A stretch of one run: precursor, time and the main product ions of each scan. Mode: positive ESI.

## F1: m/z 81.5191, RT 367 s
Ion m/z, INTENSITY
79.0213, 100
76.4211, 81

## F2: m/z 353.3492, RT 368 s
Ion m/z, INTENSITY
353.3521, 100
296.1076, 40
156.0036, 38
349.3146, 38
199.1792, 35
265.1095, 35
245.2196, 33
332.9056, 31
351.3464, 31
147.0786, 29
230.1380, 29
242.2306, 29
313.1756, 29
138.1265, 28
314.2990, 28
331.2965, 24
335.3078, 23
191.1389, 22
332.2982, 21
332.1841, 20
183.9997, 17
295.2769, 15

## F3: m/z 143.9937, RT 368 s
Ion m/z, INTENSITY
143.9959, 100
121.9613, 79
137.9980, 44
122.9763, 43
133.9802, 37
83.0832, 35
125.1287, 35
84.9620, 31
97.9871, 29
122.0169, 24
103.9519, 14

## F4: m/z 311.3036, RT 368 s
Ion m/z, INTENSITY
311.3013, 100
294.2793, 12
181.1864, 11
252.1257, 11
199.0413, 10
191.9402, 9
239.0287, 8
183.0135, 8
143.1029, 8
299.7444, 8
246.0291, 8
262.7091, 8
306.1531, 7
234.7843, 7
212.9299, 6
194.8533, 6
223.1427, 5
234.8544, 5
167.1594, 3
246.0603, 1

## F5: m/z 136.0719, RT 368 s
Ion m/z, INTENSITY
136.0726, 100
98.9931, 21
80.0966, 20
126.0441, 20
117.9594, 18
128.9354, 9

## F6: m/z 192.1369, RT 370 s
Ion m/z, INTENSITY
192.1358, 100
119.0489, 89
170.0406, 42
151.9550, 31
152.0726, 30
151.0862, 29
97.9909, 27
120.0547, 27
167.9755, 27
98.9517, 25
149.9665, 25
188.9979, 24
154.9671, 23
155.9289, 23
170.9882, 21
168.9793, 19
169.9628, 18
174.0408, 16

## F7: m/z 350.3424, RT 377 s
Ion m/z, INTENSITY
350.3440, 100
321.3110, 14
264.2323, 14
170.1877, 10
168.1397, 9
97.1031, 8
163.1450, 8
304.3159, 8
249.9269, 8
249.2296, 8
161.1348, 8
316.1836, 8
195.9117, 7
317.0751, 7
121.0996, 7
149.1356, 7
250.9369, 7
336.6996, 7
212.1992, 7
163.0053, 7
93.0720, 6
238.2085, 6

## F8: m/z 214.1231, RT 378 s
Ion m/z, INTENSITY
175.1067, 100
125.9822, 90
143.9979, 84
135.9633, 79
171.9012, 69
209.0340, 69
162.0042, 67
212.2513, 46
149.8635, 37
126.1282, 21
116.1090, 7

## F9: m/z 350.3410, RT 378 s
Ion m/z, INTENSITY
350.3408, 100
139.1151, 5
322.3385, 5
198.1938, 4
106.0856, 4
321.3176, 4
199.1691, 4
333.3089, 4
161.1367, 4
139.1446, 4
170.1567, 3
294.2646, 3
136.0856, 3
197.1205, 3
342.9138, 3
204.0017, 3
125.1293, 3
177.1720, 3
291.2744, 3
105.0316, 3
135.1155, 3
205.1933, 3

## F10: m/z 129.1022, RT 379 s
Ion m/z, INTENSITY
129.0990, 100
84.0433, 41
110.0100, 31

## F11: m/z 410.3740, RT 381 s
Ion m/z, INTENSITY
410.3737, 100
408.4414, 53
376.3161, 51
191.1915, 45
112.0817, 41
247.1135, 41
390.0967, 40
366.3434, 39
321.1641, 37
299.0371, 35
123.1132, 33
323.2268, 33
377.3256, 32
324.8875, 31
375.8569, 31
393.3509, 31
338.3333, 30
155.0518, 29
165.1586, 29
326.1824, 28
276.2307, 27
338.8747, 27

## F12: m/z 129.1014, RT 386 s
Ion m/z, INTENSITY
129.1047, 100
87.0590, 56

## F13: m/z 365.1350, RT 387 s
Ion m/z, INTENSITY
365.1380, 100
181.2060, 37
133.0880, 34
303.2290, 34
173.1011, 32
136.0481, 31
275.1486, 31
236.9258, 27
263.1133, 27
333.3128, 26
165.1535, 24
303.2048, 23
281.8968, 22
307.1608, 22
254.1038, 21
314.9133, 21
296.9436, 21
280.1337, 20
350.3379, 20
219.0435, 18
226.1176, 18
234.0731, 18

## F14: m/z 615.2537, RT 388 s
Ion m/z, INTENSITY
337.1017, 100
338.1043, 30
136.0709, 16
398.1120, 16
353.3840, 15
203.0135, 15
200.9537, 14
335.1112, 14
337.2108, 13
455.0982, 12
257.1293, 11
339.3280, 11
301.1374, 11
339.1193, 10
379.2867, 10
154.9673, 10
175.1313, 10
227.1946, 10
302.1318, 10
548.8789, 9
615.2571, 9
244.8710, 9

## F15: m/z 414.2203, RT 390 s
Ion m/z, INTENSITY
301.1395, 100
347.3221, 29
302.1442, 26
412.3799, 19
373.2744, 19
389.0914, 19
278.8933, 18
371.1724, 17
265.1646, 17
412.0966, 17
217.0584, 15
293.1625, 15
412.1619, 15
393.1886, 15
404.2207, 15
346.3889, 14
386.9961, 14
343.1931, 14
332.3038, 12
134.9670, 12
149.0818, 12
204.0006, 12

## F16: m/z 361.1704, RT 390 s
Ion m/z, INTENSITY
301.1398, 100
302.1432, 39
206.9417, 32
172.1004, 26
163.0720, 23
361.1684, 21
187.1006, 20
300.2204, 20
332.0538, 20
177.0679, 19
316.8632, 18
341.3050, 18
319.8430, 17
356.1515, 17
185.0776, 16
194.8927, 16
335.8432, 16
303.1315, 15
307.9272, 14
261.1396, 13
227.1198, 13
323.2977, 12

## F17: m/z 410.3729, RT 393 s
Ion m/z, INTENSITY
410.3723, 100
376.3148, 50
365.3491, 31
93.0717, 30
348.3215, 30
220.1786, 30
270.0578, 30
149.1288, 27
408.3482, 26
292.8069, 26
114.1311, 25
335.2479, 25
345.1710, 24
351.3336, 24
273.1443, 23
280.9007, 23
332.2949, 23
321.3152, 22
304.2905, 22
349.1829, 22
376.0936, 22
295.2274, 21

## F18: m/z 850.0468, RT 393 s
Ion m/z, INTENSITY
807.9930, 100
318.1936, 59
810.0120, 52
850.0583, 49
254.1365, 46
566.8009, 46
717.7491, 44
197.1150, 42
679.9573, 42
107.9656, 39
808.9973, 39
553.7980, 38
411.3937, 37
628.4238, 37
176.9895, 36
248.9155, 35
523.2032, 35
694.8602, 34
93.0640, 32
242.2073, 32
400.8365, 32
632.0475, 32

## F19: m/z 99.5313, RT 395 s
Ion m/z, INTENSITY
97.0279, 100
90.9493, 69
97.9899, 50

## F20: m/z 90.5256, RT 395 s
Ion m/z, INTENSITY
88.0218, 100
79.0168, 75
89.0199, 64
80.0370, 60
87.0037, 39
88.0994, 23
88.0560, 17

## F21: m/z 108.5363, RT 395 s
Ion m/z, INTENSITY
98.0155, 100
92.1249, 50
97.9899, 38
106.1290, 18
105.0992, 4

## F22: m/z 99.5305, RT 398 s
Ion m/z, INTENSITY
97.0290, 100
88.0225, 89
91.1595, 19

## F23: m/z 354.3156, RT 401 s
Ion m/z, INTENSITY
332.3043, 100
331.3022, 98
313.2903, 77
354.3131, 66
349.3176, 63
193.1973, 57
165.1069, 49
124.0876, 45
352.3464, 44
336.3200, 43
157.9487, 41
269.0862, 41
184.1747, 40
264.9569, 40
333.3187, 39
113.0685, 37
167.0156, 37
269.2492, 37
320.2443, 37
99.0634, 36
131.0823, 36
239.0596, 36

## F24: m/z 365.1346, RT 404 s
Ion m/z, INTENSITY
365.1375, 100
224.8436, 45
199.0457, 41
128.0688, 38
168.9753, 38
139.1456, 36
185.9314, 34
306.2183, 31
363.2614, 30
363.1477, 29
180.0950, 28
246.8520, 28
303.1367, 27
133.0872, 25
254.1491, 25
278.1317, 22
134.9654, 21
353.2852, 21
335.2442, 20
363.3371, 20
321.1689, 18
294.2238, 16

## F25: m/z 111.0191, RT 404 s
Ion m/z, INTENSITY
100.0153, 100
88.0219, 96
106.0140, 93
99.0117, 79
88.0059, 78
109.0218, 67
88.9091, 51
92.9432, 51
97.0100, 51
89.0028, 46

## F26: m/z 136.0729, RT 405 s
Ion m/z, INTENSITY
136.0719, 100
94.0713, 21

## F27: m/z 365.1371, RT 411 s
Ion m/z, INTENSITY
365.1395, 100
165.9271, 26
177.0747, 23
243.1030, 23
363.2245, 22
180.1703, 20
363.1852, 20
134.0924, 19
98.9626, 19
177.1620, 19
363.3325, 19
93.0681, 18
307.3022, 18
318.1484, 18
195.1220, 16
251.1162, 16
264.2289, 16
320.9953, 15
335.2780, 15
177.1091, 15
89.0575, 14
175.1144, 14

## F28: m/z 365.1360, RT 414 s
Ion m/z, INTENSITY
365.1344, 100
125.1319, 21
306.3373, 20
345.2271, 18
327.6655, 18
238.0762, 17
280.2652, 17
285.0786, 17
307.0755, 17
324.3557, 16
250.8735, 16
195.1247, 15
254.1053, 15
322.3180, 15
275.1233, 13
326.0301, 13
278.1357, 12
253.2124, 11
199.0658, 11
226.9538, 9
310.1631, 7
199.1696, 5

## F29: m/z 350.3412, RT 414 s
Ion m/z, INTENSITY
350.3446, 100
304.2611, 43
309.2047, 25
178.9686, 24
344.1972, 22
183.0235, 22
348.2406, 21
287.1974, 19
137.1317, 17
268.1666, 16
151.1438, 15
287.9560, 15
267.2395, 15
311.7583, 15
97.0984, 14
336.2432, 14
291.2345, 14
303.1720, 14
254.2511, 14
310.3417, 14
246.9245, 13
292.0663, 13

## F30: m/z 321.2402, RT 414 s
Ion m/z, INTENSITY
83.0241, 100
218.0308, 93
319.2875, 91
210.1504, 86
90.9796, 84
225.0290, 83
281.9920, 77
305.2387, 72
97.9918, 68
269.1475, 65
292.1105, 55
312.8018, 54
209.1860, 49
265.1440, 45
266.1713, 45
225.0708, 7

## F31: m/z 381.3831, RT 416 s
Ion m/z, INTENSITY
381.3836, 100
379.2935, 40
149.1290, 39
143.1162, 38
318.3927, 38
323.2429, 37
295.2141, 36
305.9684, 36
227.9882, 35
251.0875, 34
243.8969, 32
139.1506, 30
174.9301, 30
335.2193, 30
178.1290, 29
294.3130, 29
313.1885, 28
152.0445, 27
193.1190, 26
245.1062, 26
341.2120, 26
169.1023, 26

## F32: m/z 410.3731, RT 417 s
Ion m/z, INTENSITY
410.3726, 100
165.1646, 57
324.1908, 56
328.1801, 55
137.1362, 53
95.0851, 50
282.9341, 49
189.1636, 48
212.0771, 48
80.9466, 47
217.0746, 47
278.2383, 47
377.3251, 47
231.2147, 45
191.1211, 44
334.3171, 44
177.1697, 43
257.2205, 43
307.2669, 43
341.1312, 42
264.1994, 40
348.3377, 39

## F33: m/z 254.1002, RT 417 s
Ion m/z, INTENSITY
172.0953, 100
194.0983, 70
168.0000, 51
138.9091, 46
172.9712, 43
183.1498, 42
153.1595, 41
176.1760, 40
84.0562, 37
254.1026, 36
186.1486, 34
252.0997, 31
90.9776, 30
163.1445, 30
224.0724, 29
233.0472, 29
194.8385, 27
215.9278, 25
237.1504, 22
212.9059, 20
99.1128, 19
241.8085, 17

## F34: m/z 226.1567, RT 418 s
Ion m/z, INTENSITY
96.0939, 100
124.0355, 68
132.9980, 62
124.0892, 61
184.1278, 60
90.9757, 59
221.1446, 59
212.1405, 58
184.1089, 55
152.9873, 52
168.0877, 51
143.9928, 47
163.0277, 47
166.1036, 47
183.9983, 45
183.1148, 40
115.9609, 38
185.0219, 37
91.9855, 14
203.2247, 5

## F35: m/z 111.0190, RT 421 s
Ion m/z, INTENSITY
88.0041, 100
109.0198, 65
97.0264, 62
88.0246, 55
100.0114, 55
93.9985, 47
91.0079, 39

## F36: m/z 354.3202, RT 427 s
Ion m/z, INTENSITY
331.3033, 100
354.3184, 67
113.0776, 27
332.3042, 24
349.3222, 18
163.1097, 17
176.1609, 17
99.0640, 17
167.1103, 16
272.9814, 15
129.0762, 14
313.2910, 14
131.0900, 12
265.1935, 12
133.0857, 12
281.1055, 12
333.2962, 12
94.0240, 11
250.0499, 11
245.2348, 10
111.1166, 10
312.3599, 10

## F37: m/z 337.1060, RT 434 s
Ion m/z, INTENSITY
337.1041, 100
135.0028, 13
180.0582, 8
87.9949, 8
328.3391, 8
278.2547, 7
335.2990, 7
136.0721, 7
199.1024, 7
155.1147, 7
197.0681, 7
329.8286, 7
182.1961, 6
282.1223, 6
211.1085, 6
297.1031, 6
239.2005, 6
132.9844, 6
166.0706, 6
199.9674, 6
146.9882, 5
296.1478, 5

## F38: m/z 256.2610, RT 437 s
Ion m/z, INTENSITY
256.2622, 100
109.1020, 14
174.1012, 12
244.1454, 11
239.1438, 11
233.2062, 10
133.0886, 10
103.0799, 9
211.1180, 9
140.9658, 8
227.9982, 8
178.0452, 8
173.0953, 8
189.9722, 8
234.0236, 8
245.1539, 7
224.1479, 7
169.1241, 6
188.1052, 6
240.1492, 6
172.0949, 6
214.0254, 4

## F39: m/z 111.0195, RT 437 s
Ion m/z, INTENSITY
100.0100, 100
87.9997, 56
106.0112, 43
109.0127, 42
98.9576, 34

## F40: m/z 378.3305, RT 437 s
Ion m/z, INTENSITY
378.3322, 100
362.3360, 39
338.1896, 19
263.1672, 18
262.9286, 17
363.3459, 17
149.1326, 17
376.1950, 16
155.0538, 16
133.0909, 15
250.0884, 15
251.8798, 15
298.7199, 15
185.1637, 15
225.0508, 14
276.0712, 14
251.0853, 14
313.2878, 14
363.3043, 14
93.0710, 13
170.0665, 13
319.2632, 13

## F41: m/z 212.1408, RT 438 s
Ion m/z, INTENSITY
212.1408, 100
96.0872, 53
82.9490, 52
197.1052, 49
85.1032, 41
170.0950, 37
170.1858, 33
193.1560, 32
152.0408, 28
143.9939, 25
164.1172, 25
175.0890, 16
153.0426, 10
169.0879, 5
110.9811, 4
174.1012, 4
207.1588, 4

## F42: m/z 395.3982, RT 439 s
Ion m/z, INTENSITY
395.4029, 100
370.9171, 64
312.3259, 59
121.0989, 58
167.1759, 58
352.3520, 50
197.2319, 46
348.3208, 45
351.3413, 44
213.1606, 43
378.3363, 43
105.0396, 42
336.9859, 42
306.8234, 40
377.3122, 40
135.1200, 38
337.0947, 36
354.3429, 36
306.2421, 35
369.1961, 35
352.8885, 34
367.3304, 34

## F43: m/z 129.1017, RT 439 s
Ion m/z, INTENSITY
129.1012, 100
129.0441, 87
128.0686, 74
129.0650, 43

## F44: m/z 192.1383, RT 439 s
Ion m/z, INTENSITY
192.1366, 100
119.0479, 81
180.0867, 29
167.0576, 28
94.0715, 27
120.0531, 20
175.0925, 18

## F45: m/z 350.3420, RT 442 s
Ion m/z, INTENSITY
350.3436, 100
141.1046, 22
302.9517, 22
163.0285, 19
334.3150, 19
186.0031, 18
238.2244, 16
265.1548, 16
179.1742, 15
304.2646, 15
249.1831, 14
285.1603, 14
348.6725, 14
123.1167, 13
333.3048, 13
266.2437, 12
309.1357, 11
322.2300, 11
293.0877, 11
224.0676, 10
348.1752, 9
95.0855, 8

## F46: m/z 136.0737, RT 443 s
Ion m/z, INTENSITY
136.0759, 100
117.9598, 49
116.9635, 16
105.0282, 2

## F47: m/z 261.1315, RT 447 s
Ion m/z, INTENSITY
261.1333, 100
244.1151, 31
200.8037, 25
200.9813, 25
119.0475, 24
172.0944, 24
237.9726, 24
215.9812, 23
154.0250, 20
221.0745, 19
238.0002, 16
242.0878, 16
169.0899, 15
201.1109, 13

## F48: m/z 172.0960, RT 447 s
Ion m/z, INTENSITY
172.0961, 100
148.9936, 82
114.0883, 81
155.9780, 74
130.0684, 69
114.0637, 56

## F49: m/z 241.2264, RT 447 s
Ion m/z, INTENSITY
127.1509, 100
99.1203, 76
183.0859, 66
181.0604, 60
85.0993, 56
178.9585, 47
186.2225, 47
214.1618, 45
158.0807, 41
201.0940, 35
172.0944, 31
188.0339, 25
182.1402, 23

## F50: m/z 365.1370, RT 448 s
Ion m/z, INTENSITY
365.1389, 100
342.8198, 15
322.3437, 14
243.1065, 14
347.2848, 13
226.9543, 13
295.1433, 12
185.1942, 11
322.2509, 11
151.0934, 11
363.2403, 11
123.9407, 10
165.1625, 10
224.0851, 9
247.2469, 9
254.0964, 9
363.2896, 9
158.9618, 9
223.8828, 9
363.2062, 9
123.0437, 9
363.3274, 9

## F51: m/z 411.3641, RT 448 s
Ion m/z, INTENSITY
411.3592, 100
409.4123, 49
167.0485, 34
189.0193, 33
376.3169, 32
304.1774, 30
156.9976, 30
300.1822, 27
363.3274, 25
131.0839, 24
211.0858, 24
374.2776, 24
109.1095, 23
377.1911, 23
97.0986, 23
159.1047, 23
168.9942, 23
333.3119, 23
338.3471, 23
157.1072, 22
190.8991, 22
365.1868, 22

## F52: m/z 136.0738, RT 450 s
Ion m/z, INTENSITY
136.0733, 100
125.0165, 30
125.5105, 19
108.4335, 13

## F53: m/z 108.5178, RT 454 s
Ion m/z, INTENSITY
99.5092, 100
93.0566, 58
89.9887, 7

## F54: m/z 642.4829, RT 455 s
Ion m/z, INTENSITY
206.1406, 100
219.1774, 93
127.1461, 81
284.1129, 77
325.2661, 77
597.5496, 77
338.1017, 75
554.4736, 71
221.1450, 70
241.2312, 70
257.0742, 68
369.3087, 68
137.0061, 67
301.1470, 67
337.1044, 65
639.3981, 65
353.2826, 64
512.0771, 62
538.6980, 61
470.3873, 59
359.2794, 58
622.4144, 58

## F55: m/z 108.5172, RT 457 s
Ion m/z, INTENSITY
108.5141, 100
96.0882, 50

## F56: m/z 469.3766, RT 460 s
Ion m/z, INTENSITY
469.3746, 100
129.0947, 48
152.0469, 48
294.2274, 46
253.1993, 46
452.3485, 43
421.4392, 38
427.1645, 37
401.0238, 31
227.2321, 30
360.3157, 29
400.2716, 29
357.2428, 26
264.0893, 26
371.7150, 25
357.7314, 24
467.3684, 24
439.4142, 22
313.1390, 21
329.2469, 18
413.2551, 18
424.2683, 15

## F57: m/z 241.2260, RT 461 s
Ion m/z, INTENSITY
241.2279, 100
85.1050, 72
162.9410, 60
172.0972, 57
97.9934, 53
113.1358, 50
196.2058, 45
99.1125, 38
138.0781, 5
238.0262, 5

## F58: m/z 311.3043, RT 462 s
Ion m/z, INTENSITY
127.0312, 100
309.3186, 61
309.2068, 57
239.0857, 51
311.3084, 50
199.0454, 47
226.1151, 46
114.0905, 45
169.1250, 42
309.2953, 41
91.0513, 40
267.1508, 40
211.0960, 39
166.0852, 36
237.1039, 35
275.1684, 27
249.2596, 25
86.8773, 4
143.8731, 4
256.0286, 4

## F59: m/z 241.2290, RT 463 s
Ion m/z, INTENSITY
196.0304, 100
172.0985, 99
129.1012, 88
85.1000, 80
183.0767, 65
223.2037, 62
158.0822, 48
184.8916, 47
188.1145, 8

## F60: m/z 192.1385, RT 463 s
Ion m/z, INTENSITY
192.1357, 100
119.0467, 81
149.9699, 37
149.1116, 36
110.0725, 27
100.0769, 25
110.0955, 23

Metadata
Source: Pan troglodytes
MS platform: maXis
Preparation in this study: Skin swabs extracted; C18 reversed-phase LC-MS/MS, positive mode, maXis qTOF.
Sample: method: C18 reversed-phase, positive mode, maXis; material: skin swab
Dataset: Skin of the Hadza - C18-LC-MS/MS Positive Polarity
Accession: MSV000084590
